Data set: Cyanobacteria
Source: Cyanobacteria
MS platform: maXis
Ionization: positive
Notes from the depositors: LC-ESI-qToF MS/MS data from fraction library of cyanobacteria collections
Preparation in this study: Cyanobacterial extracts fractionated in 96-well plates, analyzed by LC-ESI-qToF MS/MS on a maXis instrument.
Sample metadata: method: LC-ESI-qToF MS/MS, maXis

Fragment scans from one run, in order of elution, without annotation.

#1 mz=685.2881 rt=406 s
74.932[36];
173.131[34];
209.189[37];
223.171[51];
226.951[35];
290.875[34];
309.013[34];
334.894[33];
356.024[38];
363.164[36];
405.175[33];
412.911[34];
429.106[47];
453.151[42];
496.236[38];
503.207[41];
507.220[44];
526.224[35];
532.229[52];
532.263[34];
534.254[85];
591.246[40];
598.221[60];
606.814[33];
611.230[93];
611.820[46];
613.245[73];
683.435[100]

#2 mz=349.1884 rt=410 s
219.081[6];
309.204[100];
310.207[21]

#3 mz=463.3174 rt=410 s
138.128[52];
156.083[49];
180.135[49];
215.088[58];
233.066[48];
257.192[40];
278.957[48];
281.189[46];
309.203[100];
321.226[40];
325.212[55];
326.951[47];
337.152[39];
350.894[43];
355.217[61];
369.005[39];
385.179[38];
397.235[39];
401.340[35];
419.240[40];
427.364[44];
441.287[43]

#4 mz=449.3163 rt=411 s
111.116[11];
127.008[14];
145.021[5];
215.061[22];
233.069[16];
251.081[13];
262.170[30];
263.172[7];
271.172[23];
280.182[6];
306.194[100];
306.280[6];
306.697[62];
307.196[11];
309.141[4];
315.197[44];
315.699[25];
316.205[6];
325.168[25];
326.174[13];
343.179[29];
344.181[12];
347.175[5];
413.220[17];
414.228[11];
431.229[21];
432.233[9];
435.239[5]

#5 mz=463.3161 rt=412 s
111.116[46];
133.041[46];
143.064[53];
149.133[59];
175.035[45];
175.960[45];
179.121[43];
190.096[49];
201.077[48];
215.094[42];
251.028[42];
254.934[41];
267.051[47];
283.198[58];
301.078[93];
309.204[100];
315.703[51];
349.141[49];
349.196[59];
351.133[50];
379.450[44];
396.303[44];
414.227[41];
435.187[42];
437.196[44];
444.843[41];
445.389[49];
461.296[45]

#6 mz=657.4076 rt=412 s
111.116[18];
127.007[17];
145.015[6];
153.067[6];
173.010[9];
191.023[6];
215.059[17];
233.070[10];
234.075[9];
251.076[8];
260.763[7];
283.120[6];
301.129[6];
309.198[17];
325.167[18];
327.261[6];
343.178[10];
371.173[80];
372.173[15];
373.181[8];
389.185[100];
390.192[14];
391.187[7];
456.164[7];
507.238[6];
588.357[7];
615.908[6];
655.308[11]

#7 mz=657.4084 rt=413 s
111.116[13];
145.018[17];
145.103[7];
175.122[7];
177.010[7];
180.108[6];
215.058[28];
233.069[36];
237.962[6];
248.191[7];
251.078[19];
264.190[7];
274.084[6];
301.127[10];
309.207[14];
325.169[21];
326.176[11];
343.184[18];
365.173[7];
370.134[6];
371.172[71];
372.171[16];
389.098[6];
389.183[100];
390.187[27];
412.195[7];
433.359[9];
654.388[12]

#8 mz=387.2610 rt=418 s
253.164[4];
309.203[100];
310.207[29];
311.204[7];
341.151[4];
384.198[5];
385.169[4]

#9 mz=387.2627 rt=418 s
175.093[4];
246.920[4];
262.898[5];
280.152[6];
309.202[100];
310.207[17];
320.267[4];
336.086[5];
385.292[7]

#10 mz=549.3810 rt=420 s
137.044[39];
174.025[34];
175.098[37];
179.089[30];
192.118[38];
215.765[36];
250.145[29];
257.137[35];
258.169[32];
261.107[31];
309.201[100];
322.279[31];
332.669[35];
367.310[39];
373.119[33];
413.215[30];
432.300[31];
476.280[72];
477.280[65];
492.444[33];
503.337[42];
506.001[31];
519.008[83];
522.824[38];
527.005[33];
527.989[46];
529.516[40];
537.990[45]

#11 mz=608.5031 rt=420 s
135.120[6];
153.126[5];
159.113[4];
173.081[6];
199.166[4];
212.162[5];
213.125[6];
236.130[5];
263.078[6];
280.245[7];
284.136[5];
302.142[5];
309.205[100];
310.207[21];
311.218[6];
322.270[44];
323.276[12];
324.282[6];
341.195[6];
405.187[5];
427.417[5];
431.339[5];
474.204[5];
526.274[5];
550.549[6];
559.222[5];
582.766[5];
593.281[5]

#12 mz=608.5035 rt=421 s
137.063[8];
154.088[6];
159.086[6];
159.121[6];
162.056[6];
169.044[6];
169.104[7];
185.092[7];
221.166[6];
222.159[7];
253.148[8];
295.205[6];
309.203[100];
310.206[17];
310.250[7];
311.242[7];
313.050[7];
320.228[7];
322.271[57];
323.279[13];
324.281[7];
353.079[7];
403.195[6];
470.941[6];
475.805[6];
605.330[8];
606.373[6];
606.428[11]

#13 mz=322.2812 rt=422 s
142.121[69];
143.028[68];
147.110[71];
149.019[75];
151.125[100];
157.036[73];
161.080[85];
161.125[64];
174.036[66];
256.895[88];
265.152[69];
279.193[73];
285.285[66];
289.120[100];
291.204[71];
293.246[63];
305.239[80];
320.164[81]

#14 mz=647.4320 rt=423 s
83.096[70];
133.103[84];
144.087[62];
156.103[76];
176.092[66];
185.042[79];
203.057[66];
226.951[59];
229.145[56];
285.238[100];
309.199[62];
327.142[56];
439.266[55];
451.225[65];
467.334[70];
469.237[56];
484.396[97];
484.500[69];
485.357[82];
486.353[56];
487.365[62];
527.371[77];
530.533[56];
550.244[63];
580.256[65];
628.447[56];
630.434[58];
645.389[59]

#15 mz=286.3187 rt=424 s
96.001[47];
111.115[77];
112.117[48];
141.166[51];
151.022[49];
187.119[45];
196.970[38];
199.164[58];
201.066[38];
228.185[39];
241.042[45];
262.079[39];
268.308[35];
268.754[51];
284.293[60];
284.332[100]

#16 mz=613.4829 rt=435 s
137.096[45];
164.919[44];
198.125[48];
206.123[45];
246.954[44];
254.121[42];
276.162[50];
314.128[50];
327.203[44];
330.208[66];
332.226[44];
338.905[42];
357.200[47];
380.672[39];
405.933[39];
416.307[39];
474.937[42];
482.019[46];
493.248[45];
494.283[47];
523.839[52];
567.303[42];
577.277[40];
598.859[44];
610.395[77];
611.286[100];
611.337[48];
611.392[48]

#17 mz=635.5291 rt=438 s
91.057[5];
123.118[9];
158.968[10];
177.073[5];
181.202[7];
275.042[6];
348.289[7];
379.385[7];
380.792[5];
387.397[12];
388.429[6];
405.406[31];
406.408[10];
423.422[9];
429.349[5];
430.919[9];
441.435[16];
442.434[7];
443.428[6];
459.442[100];
460.445[51];
461.448[17];
485.438[5];
491.212[5];
593.262[7];
606.276[10];
606.307[12];
633.426[7]

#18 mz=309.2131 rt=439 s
133.099[59];
143.014[47];
158.930[47];
203.182[69];
237.888[56];
241.994[55];
247.080[53];
289.915[55];
299.995[57];
300.826[63];
306.162[44];
307.150[41];
307.176[59];
307.235[53];
307.259[100]

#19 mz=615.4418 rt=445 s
127.113[49];
149.094[60];
203.054[55];
236.105[53];
282.903[45];
288.964[55];
301.123[48];
301.181[52];
315.049[46];
334.246[43];
342.052[49];
345.931[53];
393.124[47];
395.357[51];
397.373[45];
412.790[55];
416.360[45];
420.035[48];
465.855[45];
481.220[56];
496.480[51];
589.970[76];
597.363[48];
607.550[51];
613.340[100];
613.412[76];
613.456[47];
613.875[46]

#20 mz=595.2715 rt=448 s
99.871[27];
151.069[25];
163.142[28];
174.033[31];
213.131[30];
227.200[25];
228.209[27];
255.127[29];
292.884[26];
399.363[26];
399.761[26];
408.221[29];
414.320[27];
422.817[26];
435.187[27];
462.191[27];
464.215[27];
479.203[41];
489.225[28];
509.202[27];
509.258[27];
535.234[100];
536.241[62];
568.261[27];
576.766[28];
591.397[47];
592.288[27];
593.370[67]

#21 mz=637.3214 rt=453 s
282.207[20];
287.153[19];
335.801[20];
398.215[18];
421.243[20];
460.224[25];
467.325[20];
473.196[31];
473.239[24];
488.235[19];
490.245[18];
490.348[18];
499.382[18];
501.254[19];
507.273[20];
533.263[23];
534.254[23];
535.277[24];
546.255[31];
547.273[47];
561.249[100];
562.252[58];
563.265[55];
564.263[20];
573.243[27];
576.234[24];
618.424[25];
635.361[24]

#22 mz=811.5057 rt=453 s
185.043[30];
199.056[30];
247.759[24];
261.100[22];
296.208[23];
348.115[22];
355.144[26];
358.190[26];
367.871[24];
375.024[25];
379.186[25];
385.186[46];
444.190[25];
469.274[72];
541.298[25];
569.314[23];
569.381[23];
583.349[29];
585.352[24];
653.386[100];
654.385[65];
655.389[30];
748.421[23];
765.429[25];
775.462[23];
777.470[66];
793.494[26];
809.468[63]

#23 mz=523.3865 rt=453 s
123.082[5];
192.062[4];
194.084[5];
273.179[100];
274.183[23];
309.220[5];
457.343[8];
504.252[4];
517.402[7]

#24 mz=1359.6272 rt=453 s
173.084[77];
242.112[63];
274.188[93];
345.145[88];
345.191[85];
355.146[62];
361.176[62];
429.163[77];
453.168[73];
466.349[65];
500.243[77];
519.294[65];
529.447[83];
581.339[67];
624.283[62];
625.308[72];
627.355[65];
676.463[63];
740.474[65];
773.553[70];
825.350[78];
848.254[62];
987.391[100];
988.384[65];
1012.012[72];
1018.734[65];
1169.493[65];
1293.748[63]

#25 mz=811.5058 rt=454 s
185.048[12];
241.141[11];
243.113[12];
315.113[11];
315.229[14];
349.234[12];
373.104[13];
385.182[14];
425.178[17];
447.285[11];
457.212[13];
469.278[27];
470.276[17];
509.279[12];
521.287[18];
541.301[14];
583.342[16];
610.288[13];
635.376[17];
653.388[100];
654.384[37];
708.471[12];
747.417[18];
777.473[23];
778.483[13];
780.463[12];
794.430[13];
809.552[19]

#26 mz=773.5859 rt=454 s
91.053[14];
133.066[13];
214.088[12];
215.114[14];
260.159[12];
273.178[100];
274.183[37];
276.195[13];
283.084[12];
286.247[12];
331.265[11];
345.199[11];
355.172[12];
363.156[12];
366.170[12];
367.249[12];
390.154[11];
396.362[11];
409.247[12];
416.758[12];
462.301[11];
479.231[11];
644.938[11];
731.991[15];
739.511[11];
760.488[11];
769.484[17];
771.487[43]

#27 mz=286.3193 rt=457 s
53.901[45];
116.107[48];
169.078[30];
217.080[32];
217.106[33];
227.149[37];
229.220[34];
242.100[29];
267.157[28];
275.124[28];
284.296[100];
284.328[76]

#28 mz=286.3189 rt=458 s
111.117[48];
133.103[41];
150.141[39];
173.128[41];
220.939[42];
222.996[48];
267.160[49];
268.275[43];
268.298[35];
271.223[41];
284.294[100];
284.335[49]

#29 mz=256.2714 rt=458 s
109.099[69];
110.092[79];
167.148[84];
177.100[67];
189.109[64];
193.162[67];
195.144[100];
199.031[76];
199.925[79];
239.151[86];
254.168[62]

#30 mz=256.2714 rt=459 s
102.093[96];
103.095[77];
111.114[84];
114.091[94];
116.109[96];
123.079[100];
139.112[75];
149.938[75];
165.159[80];
189.158[92];
195.910[75];
205.216[98];
213.928[86];
215.199[90];
237.219[77];
242.995[100]

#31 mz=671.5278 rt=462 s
144.975[36];
158.975[42];
177.874[29];
288.920[27];
336.294[27];
359.264[31];
363.191[32];
403.131[28];
413.134[37];
419.191[34];
457.214[32];
466.904[27];
477.890[33];
491.239[27];
503.323[30];
509.453[62];
510.443[32];
521.291[32];
601.398[31];
626.401[27];
629.815[35];
638.214[28];
640.564[29];
651.279[41];
668.484[30];
669.292[46];
669.436[100];
669.485[34]

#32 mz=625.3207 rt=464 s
220.936[14];
275.270[16];
332.230[15];
349.167[14];
349.271[14];
356.193[13];
389.270[16];
411.356[14];
419.802[18];
465.225[20];
476.219[14];
479.251[25];
480.244[19];
493.252[15];
507.294[15];
508.283[22];
517.223[14];
533.246[26];
537.254[45];
549.245[37];
551.267[23];
552.267[84];
553.273[19];
554.286[32];
565.277[46];
566.281[48];
623.285[100];
623.375[16]

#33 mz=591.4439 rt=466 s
411.361[100];
412.364[34];
413.366[5];
429.371[14];
430.369[4]

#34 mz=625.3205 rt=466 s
238.146[8];
260.162[8];
285.130[8];
447.220[10];
463.217[8];
477.886[9];
479.242[11];
479.279[8];
480.257[11];
481.259[10];
490.260[8];
493.255[15];
517.257[11];
533.245[21];
543.247[9];
549.246[13];
550.249[11];
551.269[19];
552.276[41];
553.275[16];
561.250[51];
562.248[14];
563.269[24];
564.261[12];
565.283[31];
566.282[18];
623.286[100];
623.373[15]

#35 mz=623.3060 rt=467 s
393.057[4];
400.952[4];
448.231[7];
450.232[4];
460.223[5];
461.234[5];
473.197[5];
474.191[5];
479.263[6];
487.241[7];
515.246[5];
517.258[13];
532.202[6];
533.250[7];
534.264[6];
536.246[9];
549.248[9];
551.264[5];
552.271[6];
553.292[6];
561.249[100];
562.251[49];
563.256[25];
564.260[10];
567.288[5];
573.249[5];
574.243[6];
620.376[5]

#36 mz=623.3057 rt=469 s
473.192[8];
473.226[4];
487.249[5];
505.259[5];
517.257[8];
518.266[6];
533.257[13];
534.258[7];
535.269[4];
559.951[4];
561.249[100];
562.252[56];
563.261[22];
564.257[6];
565.278[6];
573.247[6];
574.243[4];
578.289[4];
605.267[6]

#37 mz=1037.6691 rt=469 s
132.986[51];
195.136[38];
223.097[37];
257.073[44];
299.192[34];
318.222[50];
420.312[39];
450.355[42];
456.074[35];
569.244[39];
584.929[43];
626.403[47];
634.388[42];
653.492[41];
671.151[38];
690.244[37];
702.507[35];
709.254[37];
857.580[37];
897.809[35];
921.095[35];
977.618[100];
978.625[66];
979.623[57];
988.221[38];
999.621[39];
1000.723[40];
1007.407[39]

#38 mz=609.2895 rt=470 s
156.080[21];
195.119[23];
207.136[18];
270.054[22];
279.103[21];
299.068[21];
310.263[21];
317.169[19];
318.872[19];
373.980[19];
412.373[21];
436.212[19];
445.309[20];
462.236[36];
463.205[27];
507.205[26];
507.247[30];
508.253[18];
509.243[37];
516.115[20];
519.239[20];
521.238[20];
535.229[100];
536.233[64];
537.242[43];
538.258[21];
582.271[21];
589.936[22]

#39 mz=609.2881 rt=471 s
306.186[19];
317.243[19];
391.929[21];
393.353[19];
408.197[22];
408.229[19];
411.360[21];
441.311[19];
449.187[25];
472.234[22];
476.210[23];
508.197[23];
509.259[25];
510.264[22];
514.909[18];
522.219[25];
525.229[19];
535.233[100];
536.230[48];
537.246[79];
538.260[48];
539.273[38];
545.276[18];
552.166[20];
552.269[18];
580.271[19];
592.360[22];
606.226[19]

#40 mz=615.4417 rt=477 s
97.061[7];
109.105[7];
121.070[8];
143.040[8];
174.080[6];
187.157[6];
203.053[21];
208.122[5];
221.981[6];
241.113[7];
281.222[6];
288.923[6];
301.976[7];
421.010[6];
429.171[6];
449.198[6];
459.297[6];
493.544[5];
571.687[7];
581.267[6];
591.252[6];
609.788[6];
611.780[6];
612.417[11];
612.568[6];
613.346[15];
613.402[12];
613.466[100]

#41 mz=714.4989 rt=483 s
173.097[88];
220.909[75];
339.190[73];
344.105[70];
369.357[70];
372.896[71];
376.142[92];
413.279[97];
439.862[100];
488.230[71];
555.425[61];
576.288[71];
596.422[61];
597.404[63];
613.258[80];
618.409[59];
640.453[73];
672.323[71];
696.460[56];
697.459[81];
698.430[68];
711.432[93];
712.352[61];
712.428[51];
712.477[42]

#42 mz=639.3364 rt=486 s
125.059[32];
135.085[31];
138.053[29];
173.044[28];
218.049[28];
220.932[45];
239.120[28];
243.119[27];
260.178[31];
263.104[27];
270.984[31];
453.185[29];
459.391[31];
479.249[50];
480.247[94];
494.269[33];
506.245[30];
508.866[28];
537.247[32];
547.727[33];
552.268[78];
553.271[100];
565.280[36];
566.289[48];
569.315[31];
579.304[63];
636.442[33];
637.260[30]

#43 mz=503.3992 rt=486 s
107.087[7];
233.225[17];
234.235[7];
362.306[6];
390.299[100];
391.305[52];
392.305[6]

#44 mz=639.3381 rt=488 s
145.106[21];
158.978[23];
165.956[19];
174.075[17];
205.122[18];
226.954[18];
251.153[21];
299.130[17];
310.316[18];
421.240[19];
441.199[19];
480.243[23];
489.220[18];
489.308[18];
517.250[23];
533.255[21];
537.330[23];
551.260[43];
552.274[100];
553.273[61];
561.244[61];
563.254[29];
565.282[39];
579.299[35];
580.290[35];
581.303[24];
612.302[22];
637.293[56]

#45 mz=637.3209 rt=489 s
127.072[5];
283.141[5];
446.234[6];
461.246[8];
462.220[5];
465.228[6];
473.196[10];
479.243[10];
487.248[6];
493.256[12];
507.272[8];
517.253[10];
533.252[19];
539.256[6];
546.272[8];
548.271[7];
552.264[9];
561.246[100];
562.251[35];
563.261[15];
564.258[13];
565.272[8];
574.253[6];
579.290[10];
580.298[7];
582.727[5];
591.274[6];
593.275[6]

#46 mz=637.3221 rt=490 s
487.251[4];
517.259[9];
533.253[7];
547.268[8];
561.250[100];
562.250[43];
563.261[15];
564.265[5];
573.247[5]

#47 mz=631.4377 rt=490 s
219.055[26];
247.051[29];
288.173[31];
313.268[57];
314.276[26];
327.185[32];
348.835[32];
362.308[35];
426.911[27];
452.346[26];
454.316[28];
470.346[30];
483.178[26];
489.872[38];
503.345[35];
507.296[31];
512.243[26];
515.229[26];
543.231[27];
546.266[27];
561.249[100];
563.266[28];
590.836[26];
592.524[26];
625.701[26];
628.292[28];
629.405[37];
629.456[28]

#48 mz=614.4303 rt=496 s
143.033[62];
149.057[38];
160.119[35];
173.044[34];
185.115[43];
186.148[45];
227.203[39];
249.177[42];
263.133[41];
279.236[43];
311.151[43];
314.156[36];
425.502[34];
446.776[35];
466.538[50];
517.146[38];
531.266[43];
533.209[40];
553.274[35];
561.231[34];
562.148[38];
565.304[43];
583.393[38];
585.409[45];
600.491[37];
611.279[100];
612.274[75];
612.514[43]

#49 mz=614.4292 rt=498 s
203.051[20];
218.090[10];
226.960[10];
230.929[12];
390.127[10];
439.365[11];
454.248[10];
478.232[14];
479.239[12];
485.244[10];
489.273[10];
499.239[12];
504.265[10];
505.243[14];
516.236[10];
523.257[12];
532.253[14];
533.251[19];
534.248[22];
543.218[10];
552.267[15];
564.429[11];
585.314[10];
593.272[30];
610.137[10];
610.281[15];
611.276[100];
612.277[60]

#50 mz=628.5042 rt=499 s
157.049[9];
210.146[9];
340.856[11];
361.134[9];
430.186[10];
449.198[10];
452.236[9];
477.229[14];
478.226[13];
490.240[9];
515.245[13];
517.248[11];
519.227[15];
523.262[11];
535.214[10];
535.257[10];
537.225[15];
551.266[10];
552.262[11];
553.266[10];
562.235[13];
607.276[13];
614.456[9];
624.294[12];
625.293[100];
626.295[36];
626.375[11];
626.419[16]

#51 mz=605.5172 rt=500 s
125.126[25];
407.425[35];
422.246[23];
459.217[27];
475.208[23];
476.215[75];
476.250[29];
477.227[31];
485.231[38];
499.205[31];
500.229[25];
503.242[54];
504.218[35];
505.216[23];
515.242[64];
518.223[22];
521.251[40];
526.239[22];
531.239[100];
532.239[44];
549.252[61];
550.257[56];
559.232[87];
560.241[34];
563.257[22];
577.242[23];
591.255[80];
592.261[23]
